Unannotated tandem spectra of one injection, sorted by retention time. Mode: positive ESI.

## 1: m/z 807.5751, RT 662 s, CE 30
86.0963(3) / 184.0734(100)

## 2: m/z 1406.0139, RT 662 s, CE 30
157.5133(37) / 184.0738(100) / 378.5245(40) / 453.1821(40) / 1306.2784(41)

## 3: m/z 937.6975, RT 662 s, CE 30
184.0731(100) / 186.0434(3) / 216.0849(3) / 291.2323(3) / 300.0135(6) / 301.0121(5) / 507.6180(3) / 518.3615(6) / 524.3151(6) / 525.3123(4) / 666.0007(3) / 820.5917(8)

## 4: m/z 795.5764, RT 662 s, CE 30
86.0962(3) / 184.0732(100)

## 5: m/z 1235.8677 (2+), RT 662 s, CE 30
183.9467(6) / 184.0730(100) / 185.0773(7) / 275.2366(7) / 284.7469(7) / 400.2956(7) / 408.3946(7) / 465.2213(6) / 524.3147(12) / 647.5097(9) / 659.5027(14) / 660.4973(8) / 696.6835(7) / 783.4871(16) / 795.3472(8) / 818.5458(7) / 830.5651(10) / 842.5718(19)

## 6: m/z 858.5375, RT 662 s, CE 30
162.9561(100) / 167.1181(24) / 256.8628(24) / 266.1695(34) / 665.7097(24) / 760.3874(30) / 799.4775(77)

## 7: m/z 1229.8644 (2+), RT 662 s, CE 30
184.0737(100) / 266.8189(25) / 648.3733(29) / 839.5762(27) / 916.4175(27) / 1766.7739(26) / 2400.1521(25)

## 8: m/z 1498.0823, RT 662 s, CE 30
184.0731(100) / 1254.8975(14)

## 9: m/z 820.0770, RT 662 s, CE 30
184.0735(100)

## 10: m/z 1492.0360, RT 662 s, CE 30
150.2633(46) / 159.7657(51) / 184.0736(76) / 241.3639(47) / 599.4993(100)

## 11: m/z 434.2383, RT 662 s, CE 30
57.4454(96) / 100.5344(83) / 124.6115(90) / 167.3573(89) / 218.6360(84) / 274.9703(100) / 277.5533(84)

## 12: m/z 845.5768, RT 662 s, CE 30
146.9820(73) / 154.1577(19) / 184.0745(27) / 283.2517(21) / 660.5099(45) / 661.5060(61) / 662.5117(100) / 786.5120(35) / 845.5786(36)

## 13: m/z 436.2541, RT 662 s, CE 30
53.8756(79) / 57.1003(68) / 70.9629(72) / 77.6411(83) / 106.6469(75) / 113.1826(79) / 120.4781(68) / 134.9403(100) / 211.3350(77) / 241.5650(67)

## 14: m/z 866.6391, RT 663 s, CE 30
110.0139(8) / 181.1224(8) / 184.0734(100) / 200.8105(8) / 702.8587(12) / 703.0234(10) / 740.9946(9)

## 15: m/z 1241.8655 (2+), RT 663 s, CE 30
184.0730(100) / 185.0772(5) / 375.6359(3) / 518.3591(5) / 524.3138(13) / 529.9826(3) / 659.5045(28) / 660.5058(10) / 783.4966(17) / 784.5010(5) / 820.5862(14) / 821.5980(3) / 842.5624(27) / 843.5663(14) / 844.5651(3) / 1093.7177(4) / 1510.1332(3)

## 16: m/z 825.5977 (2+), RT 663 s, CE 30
184.0732(100) / 185.0764(36) / 186.0776(41) / 187.0810(12) / 188.0811(5) / 241.0707(4) / 659.5060(5) / 725.0317(4) / 825.5990(6) / 830.5541(4) / 1611.4398(4)

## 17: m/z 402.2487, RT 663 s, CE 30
50.5010(86) / 52.6436(94) / 53.1851(98) / 87.0507(96) / 250.4998(100)

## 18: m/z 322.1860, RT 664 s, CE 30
57.3201(100) / 110.0267(85) / 136.6164(91) / 166.0995(92)

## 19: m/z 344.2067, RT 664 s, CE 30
88.3351(93) / 99.1893(89) / 290.0451(87) / 295.6356(100) / 298.3537(84)

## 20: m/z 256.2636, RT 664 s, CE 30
51.8866(31) / 94.9480(35) / 102.3788(31) / 138.3675(29) / 142.2959(34) / 200.8004(38) / 256.2641(100)

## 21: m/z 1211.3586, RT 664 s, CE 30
184.0733(100) / 439.4316(51)

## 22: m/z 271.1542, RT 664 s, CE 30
85.2472(88) / 92.1665(100) / 123.0933(84)

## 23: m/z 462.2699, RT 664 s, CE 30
57.5707(87) / 106.1200(82) / 119.1321(88) / 147.4401(75) / 202.4123(100)

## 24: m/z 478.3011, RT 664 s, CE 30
65.2768(96) / 85.2640(100) / 116.0961(88) / 152.9566(82) / 301.8273(94)

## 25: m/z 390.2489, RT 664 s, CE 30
104.9773(23) / 135.9500(25) / 149.0237(100) / 319.3192(25)

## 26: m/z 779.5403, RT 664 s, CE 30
146.0992(80) / 206.8876(69) / 346.2453(88) / 353.3050(100)

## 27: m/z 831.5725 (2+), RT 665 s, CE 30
175.6148(3) / 184.0732(100) / 518.3622(5) / 524.3141(12) / 525.3272(4) / 637.5187(5) / 647.4965(4) / 648.5020(26) / 659.5041(26) / 660.5093(6) / 772.5013(7) / 783.4966(13) / 784.4944(6) / 820.5899(7) / 831.5736(11) / 842.5677(19) / 843.5630(8) / 1296.8091(3)

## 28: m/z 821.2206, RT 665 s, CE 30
86.0963(3) / 184.0734(100) / 185.0766(5)

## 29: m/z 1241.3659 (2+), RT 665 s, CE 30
175.7789(11) / 184.0730(100) / 185.0759(12) / 336.9355(12) / 338.4815(9) / 423.2526(10) / 444.1854(9) / 518.3710(12) / 524.3099(17) / 659.4966(16) / 660.5083(19) / 820.6027(11) / 843.5820(13) / 1336.0028(11)

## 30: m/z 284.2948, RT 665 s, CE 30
61.9282(43) / 88.0914(51) / 136.0909(48) / 284.2960(100)

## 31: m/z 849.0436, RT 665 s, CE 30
184.0726(62) / 205.0865(33) / 233.1263(27) / 241.7292(35) / 368.3909(32) / 518.3651(100) / 524.3149(92) / 525.3187(58)

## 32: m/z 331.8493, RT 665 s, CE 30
65.9428(100) / 86.8689(87) / 144.8219(93)

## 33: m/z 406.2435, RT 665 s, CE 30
82.2738(100) / 82.9744(83) / 107.7407(82) / 113.7405(87) / 122.7236(94)

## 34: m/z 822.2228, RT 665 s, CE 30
86.0962(3) / 184.0732(100) / 185.0765(15)

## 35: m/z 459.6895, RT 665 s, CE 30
58.0625(79) / 77.5860(79) / 90.5877(100) / 349.3595(95)

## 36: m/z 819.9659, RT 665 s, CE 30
184.0733(100)

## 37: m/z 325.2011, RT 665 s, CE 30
109.1011(98) / 111.0448(96) / 195.9997(82) / 319.1486(97) / 321.3958(100)

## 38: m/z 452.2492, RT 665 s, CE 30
59.9471(66) / 160.8009(74) / 254.0143(100) / 276.2043(87)

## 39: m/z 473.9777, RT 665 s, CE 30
64.2395(98) / 94.4014(68) / 98.6882(86) / 125.3044(73) / 129.1510(77) / 135.0443(100) / 325.9962(73)

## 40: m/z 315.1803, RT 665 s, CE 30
80.7161(97) / 84.9743(96) / 151.8056(100) / 189.6469(85)

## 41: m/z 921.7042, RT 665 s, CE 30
133.6392(58) / 174.4262(54) / 184.0737(100) / 287.4362(59) / 452.2731(64)

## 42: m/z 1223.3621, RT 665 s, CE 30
184.0730(100) / 232.9928(43) / 508.2904(47) / 547.4027(44)

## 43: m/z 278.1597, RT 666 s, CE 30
74.0035(52) / 149.0229(100)

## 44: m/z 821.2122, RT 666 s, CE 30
184.0734(100) / 185.0766(4)

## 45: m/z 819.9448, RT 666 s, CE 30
184.0733(100)

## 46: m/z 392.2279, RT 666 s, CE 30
57.0699(18) / 57.9398(13) / 73.9899(13) / 83.1168(12) / 149.0231(100) / 150.0268(51) / 377.4417(12)

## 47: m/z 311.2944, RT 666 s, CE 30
95.6478(70) / 100.9888(75) / 106.3511(100) / 120.3200(82)

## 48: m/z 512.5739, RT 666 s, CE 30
89.0596(100) / 160.1859(60) / 160.2061(75) / 177.1100(72)

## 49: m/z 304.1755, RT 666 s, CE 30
52.2064(91) / 53.6951(100) / 90.9577(80) / 91.4309(89) / 99.3210(91)

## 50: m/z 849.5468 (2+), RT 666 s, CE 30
176.1394(19) / 184.0749(32) / 518.3602(60) / 524.3131(100) / 525.3182(54) / 538.2501(26) / 804.7328(22) / 995.3734(21) / 1317.5770(22)

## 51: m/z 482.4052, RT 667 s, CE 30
63.1917(52) / 81.2604(56) / 89.0595(98) / 133.0853(100) / 199.4226(53)

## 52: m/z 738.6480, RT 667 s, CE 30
86.0461(7) / 118.7060(5) / 184.0731(100)

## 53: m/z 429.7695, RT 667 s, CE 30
55.0937(60) / 56.7878(67) / 69.0589(56) / 170.7469(62) / 217.7190(69) / 341.1804(100) / 352.7641(62)

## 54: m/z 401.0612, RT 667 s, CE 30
82.3863(98) / 137.1448(91) / 165.5169(100) / 197.8271(89)

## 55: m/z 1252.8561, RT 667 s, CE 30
146.9816(40) / 170.1622(18) / 184.0738(26) / 631.6320(16) / 659.5019(100) / 660.5142(25) / 783.5026(51) / 784.4932(19) / 842.5812(23)

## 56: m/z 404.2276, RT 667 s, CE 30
72.0780(93) / 88.1125(100) / 276.0130(95) / 333.6820(85) / 369.7274(85)

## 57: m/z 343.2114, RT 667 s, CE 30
54.9831(97) / 71.9848(88) / 152.1494(94) / 178.0636(100)

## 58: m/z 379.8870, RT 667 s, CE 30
75.5641(93) / 102.2354(95) / 311.2075(91) / 319.1747(100)

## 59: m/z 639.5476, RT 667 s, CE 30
123.1166(92) / 159.0701(84) / 487.3199(100) / 489.8027(97)

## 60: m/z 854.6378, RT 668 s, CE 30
184.0733(100) / 266.6357(5) / 543.2601(5) / 796.5841(12)

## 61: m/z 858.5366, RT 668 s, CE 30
99.9861(28) / 162.9559(100) / 184.0721(20) / 799.4759(76) / 858.5331(32)

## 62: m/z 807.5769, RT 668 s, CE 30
184.0732(100)

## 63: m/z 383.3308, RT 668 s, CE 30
51.1986(45) / 69.3616(43) / 95.6908(44) / 103.7180(46) / 155.2129(54) / 169.6304(50) / 235.3731(42) / 264.7748(42) / 383.3303(100)

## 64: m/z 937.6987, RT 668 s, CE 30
103.0699(4) / 184.0730(100) / 300.0130(9) / 301.0144(5) / 425.1085(3) / 518.3615(6) / 524.3134(8) / 820.5732(7)

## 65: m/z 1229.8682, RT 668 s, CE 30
146.9819(9) / 184.0732(100) / 232.8356(8) / 263.9812(7) / 316.3177(7) / 521.8000(7) / 659.4973(11) / 660.5082(10) / 783.4935(12) / 842.5624(10)

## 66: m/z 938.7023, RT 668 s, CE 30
184.0730(100) / 185.0767(8) / 301.0145(6) / 342.8093(7) / 353.2028(6) / 379.2264(6) / 524.3153(8) / 581.6613(5)

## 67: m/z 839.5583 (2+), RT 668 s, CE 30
184.0736(100) / 212.0447(36) / 236.2825(30) / 466.1216(32) / 518.3646(73) / 524.3162(74) / 776.2723(29)

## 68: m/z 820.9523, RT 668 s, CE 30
184.0733(100) / 185.0765(4)

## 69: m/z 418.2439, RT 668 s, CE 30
53.1816(97) / 196.4681(98) / 271.7528(100)

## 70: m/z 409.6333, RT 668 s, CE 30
57.3315(83) / 79.4761(100) / 98.7143(86) / 101.3156(99) / 129.7476(98) / 152.5280(87) / 162.3495(78) / 165.6213(82) / 191.9305(76)

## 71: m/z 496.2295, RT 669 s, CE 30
60.0485(71) / 79.2610(70) / 89.0592(100) / 113.5369(71) / 182.5508(59) / 322.9903(75)

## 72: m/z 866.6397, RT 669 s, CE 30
108.5618(9) / 116.3746(8) / 173.4728(9) / 184.0731(100)

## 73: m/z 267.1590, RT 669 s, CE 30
50.7393(100) / 78.9245(95) / 84.0110(98) / 123.3351(91) / 172.0866(92) / 202.6429(81)

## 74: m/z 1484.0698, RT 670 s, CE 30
184.0735(100) / 185.2718(9) / 820.5917(15)

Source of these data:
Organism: Caenorhabditis elegans
MS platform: Thermo Orbitrap ID-X Tribrid
Time: day 1 adult
Medium: NGM plates with OP50, 51 mM NaCl
Method: positive mode lipidomics, C18
Material: whole worms (day 1 adults)
Genotype: wild type
This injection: sample source: C.Elegans tissue
Dataset: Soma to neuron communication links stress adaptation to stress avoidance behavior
